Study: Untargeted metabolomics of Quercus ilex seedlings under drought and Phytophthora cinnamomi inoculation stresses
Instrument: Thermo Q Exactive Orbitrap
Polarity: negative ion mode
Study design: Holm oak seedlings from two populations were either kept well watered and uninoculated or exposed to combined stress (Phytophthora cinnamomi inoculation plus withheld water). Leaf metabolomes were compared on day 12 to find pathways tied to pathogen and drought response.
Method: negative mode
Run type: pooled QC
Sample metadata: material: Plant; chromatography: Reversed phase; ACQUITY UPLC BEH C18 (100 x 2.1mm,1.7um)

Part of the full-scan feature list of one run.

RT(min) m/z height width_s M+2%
6.57 475.1799 8.2e5 4 -
6.57 407.1919 8.2e5 4 -
6.57 539.2337 7.3e5 4 -
6.57 102.9566 6.8e5 16 -
6.57 523.2385 6.3e5 4 -
6.57 385.1499 6.2e5 5 -
6.58 615.2439 2.9e6 3 -
6.58 559.2174 2.1e6 4 36
6.58 555.2447 1.7e6 3 -
6.58 535.2385 1.4e6 4 -
6.58 573.2164 1.2e6 4 -
6.58 555.1322 1.0e6 3 -
6.58 623.2324 8.0e5 3 -
6.58 216.9280 7.2e5 15 -
6.58 475.2177 6.7e5 9 -
6.58 579.2265 6.4e5 5 -
6.58 491.2130 6.4e5 5 -
6.58 645.1799 5.0e5 3 -
6.58 615.2654 4.6e5 4 -
6.60 545.1862 1.7e6 3 -
6.60 575.2316 1.4e6 4 -
6.60 431.1554 1.2e6 3 -
6.60 113.5555 7.8e5 7 -
6.60 112.4197 7.7e5 10 -
6.60 605.2217 5.8e5 3 -
6.60 397.1132 5.6e5 3 -
6.60 469.0746 5.4e5 3 -
6.60 585.2540 5.3e5 5 -
6.60 649.1522 4.9e5 3 -
6.61 487.2156 3.6e6 3 -
6.61 273.0765 3.1e6 3 -
6.61 597.1241 2.4e6 4 -
6.61 489.2315 2.3e6 4 -
6.61 535.1601 2.3e6 3 -
6.61 455.2130 2.1e6 3 -
6.61 723.1167 1.3e6 3 -
6.61 327.2283 1.2e6 3 -
6.61 355.0817 6.5e5 3 -
6.61 341.0635 4.7e5 3 -
6.63 529.1914 2.3e6 3 -
6.63 581.1853 1.4e6 4 -
6.63 513.2304 1.1e6 4 -
6.63 597.1785 9.0e5 4 -
6.63 555.2272 7.7e5 4 -
6.63 677.1110 4.8e5 3 -
6.63 451.2188 4.7e5 5 -
6.63 537.2174 4.4e5 3 -
6.64 567.1134 2.5e6 4 -
6.64 513.1965 1.4e6 5 -
6.64 527.2120 8.9e5 6 -
6.64 467.1915 8.9e5 7 -
6.64 653.2203 8.0e5 3 -
6.64 631.2391 7.2e5 5 -
6.64 557.0903 6.6e5 3 -
6.64 415.1582 6.1e5 7 -
6.64 603.0954 5.8e5 3 -
6.64 565.1512 5.8e5 3 -
6.64 577.2493 5.7e5 11 -
6.64 699.2252 4.7e5 3 -
6.65 347.1705 4.3e6 7 -
6.65 521.2228 3.8e6 4 27
6.65 433.2074 2.4e6 4 -
6.65 601.2126 1.7e6 4 -
6.65 619.2001 1.5e6 4 -
6.65 543.1707 1.1e6 3 -
6.65 525.2542 1.0e6 5 -
6.65 551.2126 9.8e5 4 -
6.65 531.2228 8.0e5 2 -
6.65 511.1444 7.7e5 4 -
6.65 559.2017 6.9e5 3 -
6.65 194.9462 6.8e5 16 -
6.65 549.2547 6.4e5 5 -
6.65 601.1534 5.3e5 4 -
6.65 579.2059 5.2e5 3 -
6.65 405.2124 4.9e5 8 -
6.65 593.2426 4.9e5 7 -
6.65 552.2733 4.3e5 5 -
6.67 589.2493 2.2e6 4 -
6.67 487.1606 1.5e6 4 -
6.67 565.2493 1.2e6 5 -
6.67 475.1792 9.9e5 4 -
6.67 407.1918 9.7e5 4 -
6.67 457.1710 9.6e5 3 -
6.67 245.1390 9.6e5 4 -
6.67 445.1484 7.0e5 4 -
6.67 479.2128 6.8e5 8 -
6.67 639.1347 6.5e5 3 -
6.67 375.2746 5.2e5 7 -
6.67 745.3063 5.0e5 4 -
6.68 393.1761 4.5e6 4 -
6.68 461.1636 3.7e6 4 -
6.68 627.1346 2.2e6 3 -
6.68 263.1285 1.8e6 3 -
6.68 517.2281 1.5e6 7 -
6.68 297.0739 1.4e6 3 -
6.68 213.1130 8.9e5 3 -
6.68 319.0558 7.1e5 3 -
6.69 265.1053 1.6e6 4 -
6.69 573.2335 1.1e6 3 -
6.69 569.2222 9.7e5 5 -
